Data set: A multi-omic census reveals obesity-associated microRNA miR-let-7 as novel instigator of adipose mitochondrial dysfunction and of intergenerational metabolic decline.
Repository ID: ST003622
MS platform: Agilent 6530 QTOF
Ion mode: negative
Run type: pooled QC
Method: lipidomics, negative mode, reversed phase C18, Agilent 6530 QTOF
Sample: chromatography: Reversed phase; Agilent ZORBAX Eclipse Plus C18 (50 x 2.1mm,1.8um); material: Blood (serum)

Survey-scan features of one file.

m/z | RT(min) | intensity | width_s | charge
727.492 | 3.20 | 1.3e3 | 5 | -
345.265 | 3.20 | 1.2e3 | 8 | -
644.364 | 3.20 | 1.2e3 | 5 | -
443.249 | 3.20 | 1.2e3 | 6 | -
1202.249 | 3.21 | 2.9e3 | 6 | 1
1047.711 | 3.21 | 2.7e3 | 4 | 1
1129.714 | 3.21 | 2.6e3 | 4 | 1
421.212 | 3.21 | 2.3e3 | 7 | 1
965.709 | 3.21 | 2.3e3 | 4 | 1
505.271 | 3.21 | 2.3e3 | 7 | 1
623.378 | 3.21 | 2.2e3 | 5 | -
454.122 | 3.21 | 2.2e3 | 5 | -
513.245 | 3.21 | 2.0e3 | 8 | -
1135.731 | 3.21 | 1.9e3 | 5 | 1
581.232 | 3.21 | 1.9e3 | 8 | -
557.272 | 3.21 | 1.8e3 | 7 | -
601.458 | 3.21 | 1.8e3 | 4 | -
765.468 | 3.21 | 1.7e3 | 5 | 1
225.009 | 3.21 | 1.7e3 | 6 | -
335.037 | 3.21 | 1.4e3 | 32 | -
625.238 | 3.21 | 1.2e3 | 3 | -
530.242 | 3.21 | 1.1e3 | 6 | -
283.394 | 3.22 | 3.0e3 | 6 | -
683.464 | 3.22 | 2.4e3 | 5 | 1
543.237 | 3.22 | 2.3e3 | 6 | 1
989.485 | 3.22 | 2.2e3 | 6 | -
341.206 | 3.22 | 1.8e3 | 5 | -
670.488 | 3.22 | 1.6e3 | 2 | -
995.501 | 3.22 | 1.5e3 | 6 | 1
1211.718 | 3.22 | 1.3e3 | 4 | 1
403.125 | 3.22 | 1.3e3 | 42 | -
721.457 | 3.22 | 1.3e3 | 4 | 1
679.232 | 3.22 | 1.1e3 | 8 | -
448.238 | 3.23 | 2.3e3 | 5 | 1
155.005 | 3.23 | 2.0e3 | 16 | -
401.138 | 3.23 | 1.7e3 | 12 | -
422.139 | 3.23 | 1.6e3 | 7 | -
609.481 | 3.23 | 1.6e3 | 5 | 1
425.268 | 3.23 | 1.1e3 | 4 | -
217.126 | 3.23 | 1.5e3 | 4 | -
